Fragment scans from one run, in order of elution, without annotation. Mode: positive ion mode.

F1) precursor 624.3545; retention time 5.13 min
<peaks>
133.084(100)
144.074(37)
161.041(35)
166.087(56)
177.109(88)
188.098(51)
233.068(26)
393.207(36)
437.235(30)
450.240(26)
481.256(59)
494.254(26)
525.287(58)
537.293(33)
569.307(75)
581.312(48)
613.333(54)
614.344(27)
</peaks>

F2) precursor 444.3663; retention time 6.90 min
<peaks>
95.085(9)
97.101(4)
99.044(11)
107.084(4)
109.100(7)
119.083(4)
133.102(6)
161.130(8)
245.225(15)
246.227(5)
263.233(7)
307.261(100)
308.262(24)
309.265(4)
323.255(5)
325.270(27)
326.275(8)
444.366(46)
</peaks>

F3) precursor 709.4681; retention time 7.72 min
<peaks>
133.084(3)
309.270(4)
709.467(100)
</peaks>

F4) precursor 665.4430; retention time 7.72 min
<peaks>
133.087(2)
665.442(100)
</peaks>

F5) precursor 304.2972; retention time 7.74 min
<peaks>
91.055(30)
212.234(100)
213.237(18)
304.296(79)
</peaks>

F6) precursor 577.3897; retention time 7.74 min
<peaks>
577.391(100)
</peaks>

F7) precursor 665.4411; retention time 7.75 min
<peaks>
353.199(5)
354.200(4)
371.203(9)
665.442(100)
</peaks>

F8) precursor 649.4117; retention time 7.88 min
<peaks>
133.087(3)
144.073(3)
177.112(3)
309.275(14)
310.282(5)
335.215(5)
569.312(3)
649.411(100)
</peaks>

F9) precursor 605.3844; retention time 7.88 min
<peaks>
133.086(3)
309.271(7)
605.384(100)
</peaks>

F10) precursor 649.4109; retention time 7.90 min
<peaks>
133.086(3)
135.115(2)
309.277(16)
310.280(9)
525.281(3)
569.323(3)
613.325(4)
646.714(3)
647.396(6)
649.412(100)
</peaks>

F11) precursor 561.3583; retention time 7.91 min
<peaks>
309.271(4)
561.359(100)
</peaks>

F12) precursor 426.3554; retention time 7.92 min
<peaks>
95.085(6)
109.101(6)
121.100(3)
123.116(3)
307.260(100)
308.263(23)
426.353(21)
</peaks>

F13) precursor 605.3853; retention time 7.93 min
<peaks>
133.085(3)
309.275(14)
569.304(3)
605.384(100)
</peaks>

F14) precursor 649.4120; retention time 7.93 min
<peaks>
133.086(5)
177.110(4)
309.276(10)
310.281(6)
646.714(4)
647.037(3)
649.410(100)
</peaks>

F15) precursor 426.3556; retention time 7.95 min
<peaks>
95.088(6)
109.102(6)
307.261(100)
308.264(24)
309.265(4)
426.356(17)
</peaks>

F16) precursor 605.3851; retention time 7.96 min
<peaks>
309.279(10)
603.374(3)
605.384(100)
</peaks>

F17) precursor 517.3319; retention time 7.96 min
<peaks>
133.085(5)
517.330(100)
</peaks>

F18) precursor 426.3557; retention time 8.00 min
<peaks>
95.087(9)
109.101(4)
123.114(4)
307.260(100)
308.263(21)
309.271(4)
322.308(49)
323.309(9)
426.356(18)
</peaks>

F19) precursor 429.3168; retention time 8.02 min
<peaks>
307.261(24)
308.262(19)
309.268(5)
323.312(2)
426.352(6)
427.318(2)
427.355(4)
429.317(100)
</peaks>

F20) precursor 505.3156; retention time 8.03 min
<peaks>
133.086(17)
166.090(3)
177.110(6)
195.120(4)
221.141(4)
239.146(7)
407.331(11)
429.315(100)
502.803(3)
503.351(8)
505.313(46)
</peaks>

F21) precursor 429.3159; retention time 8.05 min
<peaks>
109.098(3)
307.260(18)
308.263(15)
309.268(3)
323.310(3)
426.344(4)
427.353(5)
429.314(100)
</peaks>

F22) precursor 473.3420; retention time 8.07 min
<peaks>
113.964(7)
117.960(6)
173.041(5)
213.928(7)
287.154(6)
473.342(100)
</peaks>

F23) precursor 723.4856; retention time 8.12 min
<peaks>
723.485(100)
</peaks>

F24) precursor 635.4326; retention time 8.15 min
<peaks>
635.433(100)
</peaks>

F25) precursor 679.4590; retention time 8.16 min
<peaks>
677.358(2)
679.460(100)
</peaks>

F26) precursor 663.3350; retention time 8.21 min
<peaks>
133.085(1)
309.277(4)
543.383(7)
544.382(2)
661.391(1)
663.335(100)
</peaks>

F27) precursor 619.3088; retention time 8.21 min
<peaks>
133.085(3)
177.112(3)
499.361(11)
500.361(3)
617.370(8)
619.308(100)
</peaks>

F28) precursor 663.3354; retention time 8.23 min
<peaks>
133.084(4)
177.115(2)
309.273(4)
543.383(7)
544.386(3)
563.406(2)
663.335(100)
</peaks>

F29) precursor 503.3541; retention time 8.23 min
<peaks>
133.087(4)
309.276(4)
379.151(3)
399.122(5)
503.355(100)
</peaks>

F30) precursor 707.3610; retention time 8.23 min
<peaks>
177.109(2)
309.278(2)
587.413(3)
588.409(2)
605.420(5)
607.435(3)
705.416(2)
707.361(100)
</peaks>

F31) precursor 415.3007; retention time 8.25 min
<peaks>
114.091(3)
132.101(20)
150.111(3)
283.264(3)
295.258(3)
296.264(4)
309.275(19)
310.278(9)
415.300(100)
</peaks>

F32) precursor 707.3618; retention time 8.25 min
<peaks>
133.085(3)
587.412(4)
605.417(3)
606.428(5)
607.422(5)
707.362(100)
</peaks>

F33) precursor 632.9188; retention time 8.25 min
<peaks>
133.083(12)
166.089(11)
177.110(14)
309.276(100)
310.280(24)
349.183(8)
613.326(7)
</peaks>

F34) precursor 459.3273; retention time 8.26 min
<peaks>
459.326(100)
</peaks>

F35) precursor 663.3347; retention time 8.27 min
<peaks>
133.087(7)
177.113(6)
228.203(10)
661.408(5)
663.336(100)
</peaks>

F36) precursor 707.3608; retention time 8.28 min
<peaks>
133.085(5)
587.408(4)
605.420(6)
607.429(4)
707.359(100)
</peaks>

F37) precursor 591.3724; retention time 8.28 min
<peaks>
133.085(13)
144.077(9)
166.086(7)
177.112(13)
188.099(6)
247.238(5)
265.252(6)
309.277(46)
310.280(15)
311.286(5)
591.374(100)
</peaks>

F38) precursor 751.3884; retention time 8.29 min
<peaks>
649.443(6)
650.451(7)
651.452(4)
751.388(100)
</peaks>

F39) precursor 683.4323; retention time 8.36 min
<peaks>
419.222(2)
683.432(100)
</peaks>

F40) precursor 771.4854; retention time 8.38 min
<peaks>
771.485(100)
</peaks>

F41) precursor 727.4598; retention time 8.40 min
<peaks>
727.459(100)
</peaks>

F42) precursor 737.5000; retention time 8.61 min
<peaks>
261.228(2)
737.501(100)
</peaks>

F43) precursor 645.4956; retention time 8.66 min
<peaks>
117.094(12)
133.085(100)
134.089(12)
135.098(12)
169.193(26)
177.110(91)
213.218(14)
221.137(29)
257.243(32)
265.158(28)
301.267(22)
305.245(18)
459.281(15)
584.431(14)
627.466(36)
</peaks>

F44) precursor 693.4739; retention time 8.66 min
<peaks>
305.248(6)
693.473(100)
</peaks>

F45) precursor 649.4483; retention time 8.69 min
<peaks>
133.082(6)
147.081(2)
305.238(2)
649.449(100)
</peaks>

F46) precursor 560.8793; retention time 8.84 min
<peaks>
121.064(64)
133.085(100)
144.075(71)
166.089(35)
177.110(78)
188.101(39)
209.116(29)
261.218(24)
289.154(44)
305.243(52)
331.167(27)
333.191(59)
377.208(29)
</peaks>

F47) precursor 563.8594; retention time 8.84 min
<peaks>
133.088(10)
166.088(8)
561.394(29)
563.857(100)
</peaks>

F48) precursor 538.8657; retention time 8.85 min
<peaks>
133.087(89)
144.075(100)
166.088(66)
177.111(67)
188.098(38)
289.162(61)
333.182(91)
375.195(42)
377.210(80)
413.282(54)
419.225(40)
435.223(35)
</peaks>

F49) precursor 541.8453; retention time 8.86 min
<peaks>
133.087(9)
144.072(6)
166.086(9)
177.110(8)
261.222(6)
541.844(100)
</peaks>

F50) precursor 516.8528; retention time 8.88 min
<peaks>
133.086(100)
134.088(19)
144.075(36)
166.089(25)
177.111(95)
188.104(16)
221.138(17)
289.160(43)
305.242(15)
311.294(31)
331.166(16)
333.184(39)
359.197(18)
377.209(32)
391.189(15)
399.268(15)
415.270(18)
430.390(30)
</peaks>

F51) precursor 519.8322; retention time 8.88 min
<peaks>
133.085(4)
160.969(5)
162.987(4)
166.089(4)
177.112(7)
333.188(7)
359.212(6)
375.215(5)
377.226(5)
381.177(6)
421.217(6)
517.368(24)
519.833(100)
</peaks>

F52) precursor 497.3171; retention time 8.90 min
<peaks>
133.086(13)
134.088(4)
144.076(5)
166.089(7)
177.109(6)
178.114(3)
221.139(4)
289.161(7)
333.186(11)
375.191(3)
377.212(8)
419.222(6)
421.234(3)
427.200(4)
481.258(5)
494.800(4)
497.315(100)
</peaks>

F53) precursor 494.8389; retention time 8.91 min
<peaks>
133.085(80)
144.076(68)
155.097(46)
166.089(49)
175.097(31)
177.111(91)
289.159(100)
331.168(28)
333.187(49)
375.197(28)
377.212(84)
443.303(36)
</peaks>

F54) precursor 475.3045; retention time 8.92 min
<peaks>
133.086(4)
144.074(4)
177.111(5)
311.294(4)
333.187(8)
337.158(5)
357.210(3)
375.207(3)
377.200(4)
419.213(4)
472.292(3)
472.794(5)
473.341(25)
475.304(100)
</peaks>

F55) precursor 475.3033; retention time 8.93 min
<peaks>
133.084(4)
144.075(8)
166.086(5)
177.110(3)
289.158(4)
311.295(3)
331.168(3)
333.184(8)
337.159(3)
377.189(4)
377.211(4)
419.222(3)
421.242(4)
472.294(4)
472.791(3)
473.344(8)
475.303(100)
</peaks>

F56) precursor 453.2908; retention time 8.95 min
<peaks>
133.087(9)
144.077(16)
177.110(6)
333.185(9)
413.298(6)
450.281(8)
453.290(100)
</peaks>

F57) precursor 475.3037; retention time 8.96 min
<peaks>
311.291(20)
337.160(19)
375.220(17)
377.192(18)
472.293(13)
473.348(32)
475.301(100)
</peaks>

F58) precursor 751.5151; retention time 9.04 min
<peaks>
133.082(4)
283.254(3)
751.513(100)
</peaks>

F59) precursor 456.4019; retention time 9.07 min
<peaks>
97.100(3)
337.308(100)
338.311(28)
339.315(9)
456.402(25)
</peaks>

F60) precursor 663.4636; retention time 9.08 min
<peaks>
133.084(1)
663.464(100)
</peaks>

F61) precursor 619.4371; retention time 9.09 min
<peaks>
413.319(2)
619.437(100)
</peaks>

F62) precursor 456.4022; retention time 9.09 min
<peaks>
309.276(4)
337.307(100)
338.309(21)
456.401(16)
</peaks>

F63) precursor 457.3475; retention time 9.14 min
<peaks>
337.307(44)
338.308(15)
339.322(23)
340.328(6)
457.347(100)
</peaks>

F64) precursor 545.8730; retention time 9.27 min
<peaks>
133.084(100)
144.076(40)
177.111(45)
221.139(18)
333.187(29)
377.211(17)
413.292(13)
463.247(15)
525.290(15)
</peaks>

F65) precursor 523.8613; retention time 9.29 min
<peaks>
89.063(38)
133.086(100)
144.077(65)
166.087(42)
177.110(56)
221.139(32)
289.162(20)
333.186(33)
377.211(35)
</peaks>

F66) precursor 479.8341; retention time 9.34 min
<peaks>
133.084(100)
144.076(69)
177.111(67)
333.181(28)
377.214(45)
</peaks>

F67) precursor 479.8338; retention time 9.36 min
<peaks>
133.085(45)
144.077(51)
166.089(25)
177.110(100)
188.101(40)
289.162(41)
331.166(25)
333.190(43)
377.207(42)
399.266(27)
</peaks>

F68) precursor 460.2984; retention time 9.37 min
<peaks>
144.074(9)
310.279(11)
333.185(10)
437.232(7)
460.298(100)
</peaks>

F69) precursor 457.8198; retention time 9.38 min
<peaks>
133.083(63)
144.079(26)
289.160(25)
309.278(100)
310.278(35)
333.189(37)
337.305(53)
421.235(25)
437.220(31)
</peaks>

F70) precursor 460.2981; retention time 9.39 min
<peaks>
289.157(10)
310.281(10)
457.359(12)
460.299(100)
</peaks>

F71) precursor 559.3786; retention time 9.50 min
<peaks>
557.358(5)
559.377(100)
</peaks>

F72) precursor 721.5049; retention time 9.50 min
<peaks>
283.253(2)
721.505(100)
</peaks>

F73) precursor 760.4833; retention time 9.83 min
<peaks>
133.085(10)
144.075(13)
166.089(20)
177.107(12)
188.099(10)
311.289(11)
333.184(6)
419.215(7)
760.485(100)
</peaks>

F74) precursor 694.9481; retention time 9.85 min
<peaks>
133.085(13)
177.111(12)
210.109(11)
221.137(11)
694.947(100)
</peaks>

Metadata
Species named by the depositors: Homo sapiens
Acquired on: maXis
Sample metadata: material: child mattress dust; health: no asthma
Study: Mattress Dust
